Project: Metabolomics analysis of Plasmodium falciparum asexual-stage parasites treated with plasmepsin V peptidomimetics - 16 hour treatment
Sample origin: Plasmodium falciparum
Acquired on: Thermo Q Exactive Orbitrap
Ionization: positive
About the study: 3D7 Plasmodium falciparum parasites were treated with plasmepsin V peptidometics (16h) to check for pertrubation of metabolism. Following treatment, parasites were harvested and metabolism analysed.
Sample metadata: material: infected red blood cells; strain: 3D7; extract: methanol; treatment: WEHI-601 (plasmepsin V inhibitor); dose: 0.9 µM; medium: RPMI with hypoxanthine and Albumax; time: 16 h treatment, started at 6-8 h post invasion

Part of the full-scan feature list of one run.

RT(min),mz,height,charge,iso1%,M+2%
14.86,100.112,1.1e5,-,-,-
14.86,679.570,4.3e4,-,-,-
14.89,245.060,1.5e5,-,-,-
14.89,360.237,1.0e5,-,-,-
14.89,135.048,5.8e4,-,-,-
14.89,233.035,4.1e4,-,-,-
14.91,173.021,1.1e5,-,-,-
14.91,195.122,1.0e5,-,-,-
14.91,250.118,1.0e5,-,-,-
14.91,647.735,9.3e4,-,-,-
14.91,248.932,6.8e4,-,-,-
14.91,288.119,6.7e4,-,-,-
14.91,340.203,6.1e4,-,-,-
14.91,302.565,5.9e4,-,-,-
14.92,251.164,8.0e4,-,-,-
14.92,392.287,6.6e4,-,-,-
14.92,347.868,6.0e4,-,-,-
14.92,385.823,5.8e4,-,-,-
14.94,431.071,1.1e5,-,-,-
14.94,303.878,9.6e4,-,-,-
14.94,88.039,6.1e4,-,-,-
14.94,132.065,4.8e4,-,-,-
14.94,280.150,4.6e4,-,-,-
14.94,497.336,4.3e4,-,-,-
14.94,211.954,4.0e4,-,-,-
14.95,144.982,1.5e5,-,-,-
14.95,247.912,1.5e5,-,-,-
14.95,218.110,5.9e4,-,-,-
14.95,232.598,5.6e4,-,-,-
14.95,815.696,5.4e4,-,-,-
14.95,132.102,5.1e4,-,-,-
14.95,849.646,5.0e4,-,-,-
14.95,299.712,4.8e4,-,-,-
14.97,209.956,2.2e5,-,-,-
14.97,747.691,9.8e4,-,-,-
14.97,847.645,5.6e4,-,-,-
14.97,649.735,5.5e4,-,-,-
14.97,309.912,5.2e4,-,-,-
14.97,351.250,4.2e4,-,-,-
14.99,172.000,1.6e5,-,-,-
14.99,86.060,5.7e4,-,-,-
14.99,284.222,5.4e4,-,-,-
14.99,462.349,5.2e4,-,-,-
14.99,150.026,4.6e4,-,-,-
14.99,221.042,3.9e4,-,-,-
15.00,453.277,6.8e4,-,-,-
15.00,157.170,6.7e4,-,-,-
15.00,340.314,4.2e4,-,-,-
15.02,118.086,3.0e5,-,-,-
15.02,336.047,1.5e5,-,-,-
15.02,285.155,7.1e4,-,-,-
15.02,157.074,4.6e4,-,-,-
15.02,186.124,3.9e4,-,-,-
15.02,393.311,3.7e4,-,-,-
15.03,212.129,6.6e4,-,-,-
15.03,375.198,6.2e4,-,-,-
15.03,156.052,4.1e4,-,-,-
15.03,238.092,4.0e4,-,-,-
15.05,87.044,1.2e5,-,-,-
15.05,188.103,4.8e4,-,-,-
15.05,310.243,4.0e4,-,-,-
15.05,162.076,3.4e4,-,-,-
15.05,622.725,3.4e4,-,-,-
15.07,160.181,8.0e4,-,-,-
15.07,203.114,5.0e4,-,-,-
15.07,143.081,3.6e4,-,-,-
15.07,269.194,3.4e4,-,-,-
15.08,340.225,6.9e4,-,-,-
15.08,318.176,4.8e4,-,-,-
15.10,346.884,5.1e4,-,-,-
15.10,329.005,4.9e4,-,-,-
15.10,205.082,4.5e4,-,-,-
15.11,210.971,4.8e4,-,-,-
15.11,408.885,4.3e4,-,-,-
15.11,120.065,3.2e4,-,-,-
15.13,279.047,2.3e5,-,-,-
15.13,246.928,1.2e5,-,-,-
15.13,116.034,9.8e4,-,-,-
15.13,757.632,6.8e4,-,-,-
15.13,112.087,4.8e4,-,-,-
15.13,249.054,4.1e4,-,-,-
15.13,816.699,3.5e4,-,-,-
15.13,177.054,3.5e4,-,-,-
15.13,193.143,3.5e4,-,-,-
15.13,280.162,3.3e4,-,-,-
15.13,134.059,3.2e4,-,-,-
15.15,87.055,1.2e5,-,-,-
15.15,608.087,5.9e4,-,-,-
15.15,250.188,4.9e4,-,-,-
15.15,227.152,4.4e4,-,-,-
15.15,760.632,4.1e4,-,-,-
15.15,1078.470,3.5e4,-,-,-
15.16,282.066,4.4e4,-,-,-
15.16,296.116,3.7e4,-,-,-
15.16,880.566,3.5e4,-,-,-
15.18,244.165,1.9e5,-,-,-
15.18,340.337,8.8e4,-,-,-
15.18,258.118,6.1e4,-,-,-
15.18,909.564,5.3e4,-,-,-
15.18,227.218,4.5e4,-,-,-
15.18,212.043,4.4e4,-,-,-
15.18,341.192,4.3e4,-,-,-
15.18,646.043,3.8e4,-,-,-
15.18,304.248,3.7e4,-,-,-
15.18,133.079,3.7e4,-,-,-
15.18,280.051,3.4e4,-,-,-
15.20,340.192,6.8e4,-,-,-
15.20,457.168,5.4e4,-,-,-
15.20,429.039,5.3e4,-,-,-
15.20,158.081,3.4e4,-,-,-
15.21,465.992,1.1e5,-,-,-
15.21,212.061,4.7e4,-,-,-
15.21,453.238,4.5e4,-,-,-
15.21,227.138,4.4e4,-,-,-
15.21,298.813,3.4e4,-,-,-
15.23,243.107,8.5e4,-,-,-
15.23,957.541,3.9e4,-,-,-
15.23,689.675,3.5e4,-,-,-
15.24,96.928,1.4e5,-,-,-
15.24,677.655,8.4e4,-,-,-
15.24,229.088,7.1e4,-,-,-
15.24,939.566,4.3e4,-,-,-
15.24,616.653,3.9e4,-,-,-
15.24,716.611,3.6e4,-,-,-
15.26,383.216,4.7e4,-,-,-
15.26,421.173,4.1e4,-,-,-
15.26,526.722,3.6e4,-,-,-
15.26,596.677,3.5e4,-,-,-
15.26,277.730,3.3e4,-,-,-
15.26,332.257,3.3e4,-,-,-
15.28,789.632,6.2e4,1,23,-
15.28,336.949,5.9e4,-,-,-
15.28,301.008,5.4e4,-,-,-
15.28,503.948,4.2e4,-,-,-
15.28,472.322,3.3e4,-,-,-
15.29,263.052,1.3e5,-,-,-
15.29,298.993,1.1e5,-,-,-
15.29,727.632,5.5e4,-,-,-
15.29,227.199,5.2e4,-,-,-
15.29,639.701,4.5e4,-,-,-
15.29,266.135,4.4e4,-,-,-
15.29,374.904,4.1e4,-,-,-
15.29,338.964,4.1e4,-,-,-
15.29,1039.522,3.6e4,-,-,-
15.29,171.101,3.3e4,-,-,-
15.31,243.026,9.5e4,-,-,-
15.31,160.901,9.0e4,-,-,-
15.32,96.928,1.7e5,-,-,-
15.32,758.631,9.0e4,-,-,-
15.32,278.063,7.6e4,-,-,-
15.32,216.063,6.4e4,-,-,-
15.32,276.196,6.3e4,-,-,-
15.32,245.186,5.8e4,-,-,-
15.32,261.037,4.5e4,-,-,-
15.32,660.678,3.3e4,-,-,-
15.34,251.054,2.3e5,-,-,-
15.34,739.655,5.8e4,-,-,-
15.34,194.084,5.3e4,-,-,-
15.34,387.010,4.0e4,-,-,-
15.34,215.094,3.7e4,-,-,-
15.36,340.203,5.5e4,-,-,-
15.36,349.054,5.2e4,-,-,-
15.36,212.116,4.7e4,-,-,-
15.36,1178.437,3.6e4,-,-,-
15.36,429.240,3.4e4,-,-,-
15.36,1007.520,3.2e4,-,-,-
15.37,717.465,2.7e5,-,-,-
15.37,340.302,8.0e4,2,46,-
15.37,284.872,4.9e4,-,-,-
15.37,558.721,4.7e4,-,-,-
15.37,140.917,4.7e4,-,-,-
15.37,132.102,4.5e4,-,-,-
15.37,1038.520,4.4e4,-,-,-
15.37,412.795,4.3e4,-,-,-
15.39,333.145,1.1e5,-,-,-
15.39,246.916,9.1e4,-,-,-
15.39,626.677,8.4e4,-,-,-
15.39,171.005,6.0e4,-,-,-
15.39,131.118,4.3e4,-,-,-
15.39,498.401,3.7e4,-,-,-
15.39,196.133,3.7e4,-,-,-
15.40,378.716,5.4e4,-,-,-
15.40,173.081,5.1e4,-,-,-
15.40,340.314,4.6e4,-,-,-
15.40,249.205,3.6e4,-,-,-
15.42,718.470,1.2e5,1,40,-
15.42,877.564,5.1e4,-,-,-
15.42,208.961,5.1e4,-,-,-
15.42,188.031,4.2e4,-,-,-
15.42,545.701,3.2e4,-,-,-
15.43,340.179,7.6e4,-,-,-
15.43,114.091,6.9e4,-,-,-
15.43,709.654,6.3e4,-,-,-
15.43,726.632,5.5e4,-,-,-
15.43,212.128,5.3e4,-,-,-
15.43,557.722,4.6e4,-,-,-
15.43,227.131,4.5e4,-,-,-
15.43,309.129,4.5e4,-,-,-
15.43,191.066,3.9e4,-,-,-
15.43,236.180,3.8e4,-,-,-
15.43,462.849,3.5e4,-,-,-
15.43,253.051,3.4e4,-,-,-
15.43,176.846,3.2e4,-,-,-
15.45,138.919,2.5e5,-,-,-
15.45,340.828,1.2e5,-,-,-
15.45,478.741,1.0e5,-,-,-
15.45,340.327,8.2e4,-,-,-
15.45,759.631,5.2e4,-,-,-
15.45,227.212,5.1e4,-,-,-
15.45,639.702,4.7e4,-,-,-
15.45,728.631,4.5e4,-,-,-
15.45,195.065,4.1e4,-,-,-
15.45,98.984,4.1e4,-,-,-
15.47,707.654,5.4e4,-,-,-
15.47,1009.520,4.7e4,-,-,-
15.47,590.610,3.6e4,-,-,-
15.47,747.610,3.6e4,-,-,-
15.47,269.053,3.3e4,-,-,-
15.48,576.699,1.4e5,-,-,-
15.48,858.588,6.8e4,1,80,-
15.48,347.085,6.2e4,-,-,-
15.50,738.656,1.9e5,-,-,-
15.50,977.521,5.1e4,-,-,-
15.50,360.739,4.9e4,-,-,-
15.50,616.653,3.9e4,-,-,-
15.50,235.092,3.8e4,-,-,-
15.50,508.666,3.2e4,-,-,-
15.51,378.785,1.6e5,-,-,-
15.51,940.565,9.5e4,-,-,-
15.51,146.165,8.7e4,-,-,-
15.51,978.520,6.9e4,-,-,-
15.51,807.611,6.6e4,-,-,-
15.51,857.587,5.8e4,-,-,-
15.51,273.073,5.7e4,-,-,-
15.51,789.631,5.7e4,-,-,-
15.51,130.966,4.6e4,-,-,-
15.51,680.651,4.1e4,-,-,-
15.51,907.566,3.8e4,-,-,-
15.51,552.656,3.3e4,-,-,-
15.51,175.119,3.3e4,-,-,-
15.53,252.048,2.7e5,-,-,-
15.53,187.000,1.4e5,-,-,-
15.53,130.159,7.4e4,-,-,-
15.53,493.299,5.9e4,-,-,-
15.53,166.071,5.6e4,-,-,-
15.53,227.152,4.6e4,-,-,-
15.53,163.075,4.2e4,-,-,-
15.53,1109.481,4.1e4,-,-,-
15.53,327.008,4.0e4,-,-,-
15.53,177.099,3.8e4,-,-,-
15.53,595.678,3.2e4,-,-,-
15.55,976.519,6.3e4,-,-,-
15.55,131.034,5.5e4,-,-,-
15.55,516.698,4.7e4,-,-,-
15.55,596.677,4.7e4,-,-,-
15.55,216.057,4.5e4,-,-,-
15.55,149.044,4.1e4,-,-,-
15.55,230.247,3.6e4,-,-,-
15.55,916.519,3.6e4,-,-,-
15.55,379.216,3.5e4,-,-,-
15.55,888.586,3.3e4,-,-,-
15.56,372.751,7.2e4,-,-,-
15.56,889.586,4.7e4,-,-,-
15.56,255.062,4.1e4,-,-,-
15.58,278.080,1.9e5,-,-,-
15.58,234.840,1.2e5,-,-,-
15.58,454.698,7.1e4,-,-,-
15.58,642.696,5.6e4,-,-,-
15.58,1078.475,5.5e4,-,-,-
15.58,365.084,4.4e4,-,-,-
15.58,265.886,4.1e4,-,-,-
15.58,682.517,3.9e4,-,-,-
15.58,142.026,3.8e4,-,-,-
15.58,174.087,3.4e4,-,-,-
15.58,336.140,3.3e4,-,-,-
15.59,347.166,2.1e5,1,16,-
15.59,959.545,7.5e4,-,-,-
15.59,958.541,6.5e4,-,-,-
15.59,839.610,6.2e4,-,-,-
15.59,927.544,6.0e4,-,-,-
15.59,742.652,4.9e4,-,-,-
15.61,638.699,3.2e5,-,-,-
15.61,338.832,3.1e5,-,-,-
15.61,219.917,7.8e4,-,-,-
15.61,816.565,5.8e4,-,-,-
15.61,1108.479,5.0e4,-,-,-
15.61,128.070,3.5e4,-,-,-
15.63,316.785,1.8e5,-,-,-
15.63,278.829,1.7e5,-,-,-
15.63,540.742,8.7e4,-,-,-
15.63,177.879,5.8e4,-,-,-
15.63,846.566,4.6e4,-,-,-
15.63,790.630,3.3e4,-,-,-
15.63,308.568,3.3e4,-,-,-
15.64,370.753,1.3e5,-,-,-
15.64,938.568,8.6e4,-,-,-
15.64,514.700,7.1e4,-,-,-
15.64,777.611,6.6e4,-,-,-
15.64,453.410,6.5e4,-,-,-
15.64,340.203,6.5e4,-,-,-
15.64,577.699,6.4e4,-,-,-
15.64,212.116,5.0e4,-,-,-
15.64,659.676,4.8e4,-,-,-
15.64,272.233,4.0e4,-,-,-
15.64,249.205,3.6e4,-,-,-
15.64,215.062,3.6e4,-,-,-
15.64,429.240,3.5e4,-,-,-
15.66,840.610,1.5e5,-,-,-
15.66,627.676,7.4e4,-,-,-
15.66,607.700,6.1e4,-,-,-
15.66,359.156,5.6e4,-,-,-
15.66,828.585,4.9e4,-,-,-
15.66,780.608,4.0e4,-,-,-
15.66,880.566,3.8e4,-,-,-
15.67,678.654,1.2e5,-,-,-
15.67,414.742,9.7e4,-,-,-
15.67,238.875,8.8e4,-,-,-
15.67,340.191,7.8e4,-,-,-
15.67,658.678,7.0e4,-,-,-
15.67,227.138,5.3e4,-,-,-
15.67,212.062,4.4e4,-,-,-
15.67,381.078,4.2e4,-,-,-
15.67,174.087,4.0e4,-,-,-
15.67,319.873,3.6e4,-,-,-
15.69,538.744,1.8e5,-,-,-
15.69,284.171,1.3e5,-,-,-
15.69,288.007,1.3e5,-,-,-
15.69,181.961,1.2e5,-,-,-
15.69,144.006,1.1e5,-,-,-
15.69,180.871,6.9e4,-,-,-
15.69,416.741,6.1e4,-,-,-
15.69,284.222,5.1e4,-,-,-
15.69,247.166,4.8e4,-,-,-
15.69,1040.521,4.1e4,-,-,-
15.69,226.180,3.3e4,-,-,-
15.71,265.131,2.3e5,-,-,-
15.71,878.565,1.4e5,-,-,-
15.71,740.654,1.2e5,-,-,-
15.71,778.609,1.2e5,1,19,-
15.71,608.698,7.2e4,-,-,-
15.71,757.632,6.0e4,-,-,-
15.71,826.589,4.6e4,-,-,-
15.71,907.565,4.2e4,-,-,-
15.71,209.069,4.1e4,-,-,-
15.71,957.539,4.0e4,-,-,-
15.71,1057.493,3.9e4,-,-,-
15.71,746.210,3.3e4,-,-,-
15.72,492.302,1.5e5,-,-,-
15.72,876.568,1.2e5,1,45,-
15.72,378.214,1.1e5,2,53,-
15.72,204.005,9.3e4,-,-,-
15.72,398.324,4.2e4,2,31,-
15.72,977.520,3.6e4,-,-,-
15.72,689.677,3.5e4,-,-,-
15.72,1028.499,3.4e4,-,-,-
15.74,640.698,2.1e5,-,-,-
15.74,309.058,1.8e5,-,-,-
15.74,440.787,1.1e5,-,-,-
15.74,708.654,9.0e4,1,45,-
15.74,646.654,5.5e4,-,-,-
15.74,527.721,4.9e4,-,-,-
15.74,860.586,3.9e4,-,-,-
15.74,788.631,3.7e4,-,-,-
15.74,1059.500,3.3e4,-,-,-
15.75,438.788,2.6e5,-,-,-
15.75,476.743,2.3e5,-,-,-
15.75,676.655,1.9e5,-,-,-
15.75,838.612,1.7e5,-,-,-
15.75,776.611,1.4e5,-,-,-
15.75,452.699,9.7e4,-,-,-
15.75,578.698,9.3e4,-,-,-
15.75,908.564,7.1e4,-,-,-
15.75,808.611,6.9e4,1,70,-
15.75,1008.521,6.7e4,-,-,-
15.75,628.676,4.0e4,-,-,-
15.75,989.543,3.9e4,1,95,-
15.75,746.612,3.6e4,-,-,-
15.75,928.542,3.4e4,-,-,-
15.75,1127.457,3.3e4,-,-,-
15.77,526.723,4.3e4,-,-,-
15.77,842.607,4.2e4,-,-,-
15.77,216.867,3.9e4,-,-,-
15.79,1076.478,5.6e4,-,-,-
15.79,657.677,5.6e4,-,-,-
15.79,212.074,4.9e4,-,-,-
15.79,1027.504,3.8e4,-,-,-
15.79,896.545,3.7e4,-,-,-
15.80,96.928,1.9e5,-,-,-
15.80,827.588,6.2e4,-,-,-
15.80,340.314,4.0e4,-,-,-
15.82,845.574,3.7e4,-,-,-
15.83,814.574,8.5e4,-,-,-
15.83,614.656,5.2e4,-,-,-
15.85,812.587,7.9e4,1,45,-
15.85,472.377,7.8e4,-,-,-
15.85,914.538,5.7e4,-,-,-
15.85,645.658,4.9e4,-,-,-
15.85,340.203,3.9e4,-,-,-
15.85,336.104,3.8e4,-,-,-
15.85,695.638,3.7e4,-,-,-
